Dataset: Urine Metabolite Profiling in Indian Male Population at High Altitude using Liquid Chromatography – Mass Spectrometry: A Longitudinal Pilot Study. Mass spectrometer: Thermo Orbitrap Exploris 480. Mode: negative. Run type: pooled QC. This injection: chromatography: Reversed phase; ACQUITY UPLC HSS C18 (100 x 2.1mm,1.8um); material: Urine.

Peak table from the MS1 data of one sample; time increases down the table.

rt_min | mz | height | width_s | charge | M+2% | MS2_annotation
6.47 | 195.066 | 2.1e7 | 7 | 1 | - |
6.49 | 217.107 | 1.3e8 | 5 | 1 | - | C10H17O5-
6.49 | 341.123 | 2.5e7 | 4 | 1 | - |
6.50 | 439.160 | 5.0e7 | 6 | 1 | - | C21H27O10-
6.50 | 204.066 | 3.4e7 | 4 | - | - |
6.50 | 445.206 | 2.3e7 | 4 | - | - |
6.52 | 209.045 | 3.9e7 | 5 | 1 | - |
6.54 | 569.132 | 1.2e8 | 5 | 1 | 3 | C25H29O13S-
6.54 | 211.061 | 4.8e7 | 4 | 1 | - | C10H11O5-
6.54 | 233.012 | 2.5e7 | 5 | - | - |
6.54 | 269.150 | 2.1e7 | 5 | - | - |
6.55 | 629.153 | 1.4e8 | 6 | 1 | 6 | C27H33O15S-
6.55 | 283.154 | 9.9e7 | 5 | 1 | - | C15H23O5-
6.55 | 507.189 | 2.5e7 | 4 | 1 | - |
6.57 | 361.149 | 1.4e8 | 6 | 1 | 1 | C16H25O9-
6.57 | 599.142 | 8.7e7 | 6 | 1 | 4 | C26H31O14S-
6.57 | 363.074 | 6.8e7 | 5 | 1 | - | C14H19O9S-
6.57 | 265.119 | 4.4e7 | 4 | 1 | - |
6.59 | 238.017 | 1.2e8 | 5 | 1 | 5 | C10H8NO4S-
6.59 | 257.150 | 7.2e7 | 4 | 1 | - |
6.59 | 276.090 | 4.4e7 | 7 | 1 | - |
6.59 | 363.165 | 3.0e7 | 18 | 1 | - |
6.59 | 415.033 | 2.1e7 | 7 | 1 | - |
6.60 | 185.081 | 7.6e7 | 8 | 1 | - | C9H13O4-
6.60 | 445.181 | 3.3e7 | 8 | - | - |
6.60 | 297.133 | 3.2e7 | 5 | - | - |
6.62 | 197.081 | 1.5e8 | 5 | 1 | - | C10H13O4-
6.62 | 383.170 | 2.8e7 | 5 | - | - |
6.62 | 446.111 | 2.6e7 | 5 | 1 | - |
6.64 | 243.123 | 5.1e7 | 5 | 1 | - | C12H19O5-
6.64 | 271.064 | 2.5e7 | 6 | 1 | - |
6.65 | 459.149 | 1.6e8 | 6 | 1 | 4 | C20H27O12-
6.65 | 335.134 | 5.2e7 | 4 | 1 | - | C14H23O9-
6.65 | 289.165 | 2.2e7 | 5 | - | - |
6.65 | 195.066 | 2.2e7 | 4 | - | - |
6.67 | 443.191 | 3.8e7 | 9 | 1 | 4 |
6.67 | 429.212 | 3.0e7 | 7 | 1 | - |
6.67 | 377.144 | 2.6e7 | 7 | 1 | - |
6.67 | 447.186 | 2.4e7 | 9 | 1 | - |
6.67 | 473.129 | 2.4e7 | 5 | 1 | - |
6.69 | 425.144 | 1.3e8 | 4 | 1 | - | C20H25O10-
6.69 | 245.092 | 9.1e7 | 5 | 1 | - |
6.69 | 489.176 | 7.2e7 | 4 | 1 | - |
6.69 | 457.134 | 4.5e7 | 5 | 1 | - |
6.69 | 212.002 | 2.8e7 | 6 | - | - |
6.69 | 519.186 | 2.3e7 | 5 | - | - |
6.70 | 243.077 | 3.7e8 | 4 | 1 | - | C13H11N2O3-
6.70 | 485.165 | 1.8e8 | 4 | 1 | 15 | C22H29O12-
6.70 | 449.201 | 1.0e8 | 7 | 1 | 4 | C20H33O11-
6.70 | 100.004 | 6.8e7 | 4 | - | - |
6.70 | 375.165 | 3.9e7 | 10 | 1 | - |
6.72 | 345.154 | 1.3e8 | 8 | 1 | - | C16H25O8-
6.72 | 439.160 | 1.2e8 | 5 | 1 | 4 | C21H27O10-
6.72 | 204.066 | 8.3e7 | 5 | - | - | C11H10NO3-
6.72 | 399.128 | 5.9e7 | 6 | 1 | - | C18H23O10-
6.72 | 683.244 | 3.0e7 | 3 | - | - |
6.72 | 289.038 | 2.9e7 | 5 | - | - |
6.72 | 259.027 | 2.5e7 | 5 | - | - |
6.74 | 241.107 | 6.1e7 | 5 | 1 | - | C12H17O5-
6.74 | 543.280 | 5.3e7 | 4 | 1 | - |
6.74 | 197.081 | 5.3e7 | 4 | - | - | C10H13O4-
6.74 | 373.149 | 2.3e7 | 7 | 1 | - |
6.75 | 405.175 | 6.7e8 | 4 | 1 | 3 | C18H29O10-
6.75 | 811.358 | 4.6e7 | 4 | - | - |
6.75 | 389.144 | 3.3e7 | 9 | 1 | - |
6.77 | 248.095 | 1.3e8 | 6 | 1 | 5 |
6.77 | 453.139 | 7.1e7 | 9 | 1 | 4 |
6.77 | 631.307 | 2.1e7 | 3 | 1 | - |
6.79 | 269.150 | 1.7e9 | 5 | 1 | - | C13H21N2O4-
6.79 | 245.048 | 6.5e8 | 5 | 1 | 4 | C10H13O5S-
6.79 | 539.307 | 4.6e8 | 4 | 1 | 6 | C26H43N4O8-
6.79 | 515.205 | 1.0e8 | 4 | 1 | - |
6.79 | 615.312 | 8.9e7 | 4 | 1 | 6 | C29H47N2O12-
6.79 | 518.253 | 3.1e7 | 4 | 1 | - |
6.79 | 237.124 | 2.9e7 | 4 | - | - |
6.80 | 187.097 | 4.4e8 | 5 | 1 | - | Azelaic acid, C9H16O4 [M-H]-
6.80 | 414.194 | 3.9e7 | 4 | - | - |
6.80 | 125.097 | 3.1e7 | 5 | - | - |
6.80 | 455.154 | 2.3e7 | 5 | 1 | - |
6.82 | 377.181 | 5.6e7 | 5 | 1 | - |
6.82 | 429.175 | 2.3e7 | 17 | 1 | - |
6.84 | 355.102 | 1.0e8 | 5 | 1 | - | C16H19O9-
6.84 | 709.317 | 5.2e7 | 5 | 1 | - |
6.84 | 273.043 | 2.4e7 | 6 | 1 | - |
6.84 | 215.001 | 2.4e7 | 6 | - | - |
6.84 | 385.113 | 2.1e7 | 5 | - | - |
6.84 | 153.092 | 2.1e7 | 4 | - | - |
6.86 | 439.160 | 4.8e8 | 4 | 1 | 4 | C21H27O10-
6.86 | 541.264 | 1.3e8 | 6 | 1 | 4 | C27H41O11-
6.86 | 879.327 | 1.2e8 | 4 | 1 | 14 | C42H55O20-
6.86 | 981.431 | 4.9e7 | 4 | 1 | - |
6.86 | 795.270 | 4.2e7 | 4 | - | - |
6.86 | 441.175 | 2.5e7 | 13 | 1 | - |
6.87 | 243.123 | 1.1e8 | 4 | 1 | - | C12H19O5-
6.87 | 199.097 | 6.9e7 | 6 | - | - | C10H15O4-
6.87 | 477.233 | 2.9e7 | 10 | 1 | - |
6.89 | 385.168 | 1.6e8 | 5 | 1 | 58 | C19H29O6S-
6.89 | 325.092 | 5.8e7 | 5 | 1 | - | C15H17O8-
6.89 | 395.116 | 5.2e7 | 5 | 1 | - |
6.89 | 451.123 | 2.4e7 | 4 | - | - |
6.91 | 473.144 | 1.1e8 | 4 | 1 | - | C24H25O10-
6.91 | 445.207 | 4.6e7 | 4 | 1 | - | C21H33O10-
6.91 | 455.137 | 4.0e7 | 4 | 1 | - |
6.91 | 225.076 | 3.8e7 | 5 | - | - |
6.91 | 363.165 | 2.7e7 | 4 | 1 | - |
6.91 | 369.118 | 2.6e7 | 4 | - | - |
6.92 | 339.107 | 3.2e8 | 4 | 1 | - | C16H19O8-
6.92 | 217.107 | 5.5e7 | 4 | - | - | C10H17O5-
6.92 | 385.149 | 4.1e7 | 8 | 1 | - |
6.94 | 539.248 | 1.7e8 | 5 | 1 | - | C27H39O11-
6.94 | 453.175 | 3.8e7 | 5 | 1 | - | alpha-CEHC glucuronide, C22H30O10 [M-H]-
6.94 | 334.132 | 2.2e7 | 7 | - | - |
6.96 | 411.201 | 5.6e7 | 4 | 1 | - | C21H31O8-
6.96 | 283.118 | 5.1e7 | 4 | 1 | - | C14H19O6-
6.96 | 287.149 | 2.9e7 | 5 | 1 | - |
6.97 | 401.144 | 1.5e8 | 5 | 1 | 3 |
6.97 | 431.191 | 8.9e7 | 11 | 1 | - | C20H31O10-
6.97 | 199.006 | 6.2e7 | 5 | 1 | - |
6.97 | 201.022 | 3.8e7 | 6 | 1 | - |
6.97 | 245.139 | 3.3e7 | 6 | 1 | - |
6.97 | 829.348 | 3.1e7 | 4 | 1 | 21 |
6.99 | 427.196 | 1.7e8 | 4 | 1 | 7 | C21H31O9-
6.99 | 199.097 | 1.3e8 | 7 | 1 | - | C10H15O4-
6.99 | 269.150 | 5.9e7 | 4 | - | - | C13H21N2O4-
6.99 | 411.165 | 3.2e7 | 6 | 1 | - |
6.99 | 855.399 | 2.1e7 | 4 | - | - |
6.99 | 867.363 | 2.1e7 | 4 | - | - |
7.01 | 439.160 | 1.1e8 | 5 | 1 | 3 | C21H27O10-
7.01 | 403.160 | 4.2e7 | 8 | 1 | - |
7.01 | 155.107 | 3.2e7 | 7 | 1 | - |
7.01 | 363.165 | 2.1e7 | 5 | - | - |
7.02 | 285.079 | 2.4e7 | 7 | 1 | - |
7.04 | 433.207 | 5.1e8 | 6 | 1 | 3 | C20H33O10-
7.04 | 389.090 | 1.8e8 | 6 | 1 | 5 | C16H21O9S-
7.04 | 317.123 | 1.4e8 | 7 | 1 | - | C14H21O8-
7.04 | 270.134 | 7.5e7 | 4 | 1 | - |
7.04 | 541.264 | 6.0e7 | 4 | 1 | - | C27H41O11-
7.04 | 867.421 | 2.5e7 | 4 | 1 | - |
7.06 | 259.027 | 2.1e8 | 6 | 1 | 5 | C10H11O6S-
7.06 | 198.113 | 1.7e8 | 5 | 1 | - |
7.06 | 383.152 | 4.8e7 | 5 | 1 | - | C19H27O6S-
7.06 | 425.180 | 2.9e7 | 18 | 1 | - |
7.06 | 423.165 | 2.1e7 | 7 | 1 | - |
7.07 | 600.283 | 7.4e7 | 5 | 1 | - |
7.07 | 539.248 | 6.5e7 | 4 | 1 | - | C27H39O11-
7.09 | 273.043 | 8.3e7 | 5 | 1 | - | C11H13O6S-
7.09 | 393.100 | 7.4e7 | 5 | 1 | - | C19H21O7S-
7.09 | 337.092 | 7.2e7 | 4 | 1 | - | C16H17O8-
7.09 | 481.243 | 5.0e7 | 4 | 1 | - |
7.09 | 329.069 | 4.6e7 | 5 | 1 | - |
7.11 | 387.165 | 1.4e8 | 5 | 1 | 2 | C18H27O9-
7.11 | 201.113 | 9.0e7 | 7 | 1 | - | C10H17O4-
7.11 | 267.123 | 5.2e7 | 5 | 1 | - |
7.11 | 453.121 | 4.9e7 | 4 | 1 | - | C21H25O9S-
7.11 | 327.144 | 3.2e7 | 6 | 1 | - |
7.11 | 443.191 | 2.8e7 | 5 | 1 | - |
7.12 | 179.107 | 5.9e7 | 4 | 1 | - |
7.12 | 223.097 | 5.0e7 | 6 | 1 | - | C12H15O4-
7.12 | 273.170 | 4.9e7 | 6 | 1 | - | C14H25O5-
7.12 | 331.058 | 2.6e7 | 4 | - | - |
7.12 | 427.160 | 2.6e7 | 8 | 1 | - |
7.12 | 237.076 | 2.4e7 | 5 | - | - |
7.12 | 239.092 | 2.2e7 | 5 | - | - |
7.14 | 429.212 | 1.2e8 | 5 | 1 | 4 | C21H33O9-
7.14 | 453.175 | 4.5e7 | 5 | 1 | - |
7.16 | 213.113 | 7.9e7 | 8 | 1 | - |
7.17 | 218.082 | 4.3e7 | 4 | - | - | C12H12NO3-
7.17 | 385.149 | 3.7e7 | 8 | 1 | - |
7.17 | 527.212 | 3.3e7 | 5 | 1 | - |
7.17 | 257.139 | 2.4e7 | 6 | 1 | - |
7.19 | 339.107 | 2.0e8 | 5 | 1 | - | C16H19O8-
7.19 | 555.153 | 6.7e7 | 7 | 1 | 3 | C25H31O12S-
7.19 | 679.223 | 4.6e7 | 3 | 1 | - |
7.19 | 479.227 | 3.9e7 | 4 | - | - |
7.19 | 175.024 | 3.8e7 | 20 | - | - |
7.19 | 269.139 | 2.1e7 | 6 | 1 | - |
7.21 | 277.107 | 1.0e8 | 5 | 1 | - | C15H17O5-
7.21 | 505.264 | 7.7e7 | 5 | 1 | 5 | C24H41O11-
7.23 | 325.128 | 6.9e7 | 4 | 1 | - | C16H21O7-
7.23 | 389.181 | 6.9e7 | 11 | 1 | 3 | C18H29O9-
7.23 | 279.123 | 4.8e7 | 4 | 1 | - | C15H19O5-
7.23 | 411.201 | 4.1e7 | 5 | 1 | - |
7.24 | 343.085 | 2.4e8 | 5 | 1 | 4 | C15H19O7S-
7.24 | 413.180 | 3.5e7 | 22 | 1 | - |
7.24 | 331.139 | 3.0e7 | 11 | - | - |
7.24 | 405.175 | 2.3e7 | 4 | 1 | - |
7.24 | 317.160 | 2.2e7 | 15 | 1 | - |
7.26 | 427.196 | 1.6e8 | 5 | 1 | 4 | C21H31O9-
7.26 | 415.196 | 6.9e7 | 8 | 1 | 5 |
7.26 | 467.191 | 6.7e7 | 5 | 1 | - | C23H31O10-
7.26 | 245.048 | 6.5e7 | 5 | 1 | - | C10H13O5S-
7.26 | 329.106 | 5.5e7 | 5 | 1 | - |
7.26 | 313.165 | 3.4e7 | 6 | 1 | - |
7.28 | 200.129 | 2.4e8 | 4 | 1 | - | C10H18NO3-
7.28 | 383.152 | 1.2e8 | 6 | 1 | - | C19H27O6S-
7.28 | 225.113 | 7.8e7 | 5 | 1 | - |
7.28 | 304.122 | 5.8e7 | 5 | 1 | - | C13H22NO5S-
7.28 | 331.085 | 2.8e7 | 5 | - | - |
7.29 | 283.154 | 3.3e7 | 6 | 1 | - |
7.29 | 469.206 | 3.1e7 | 5 | 1 | - |
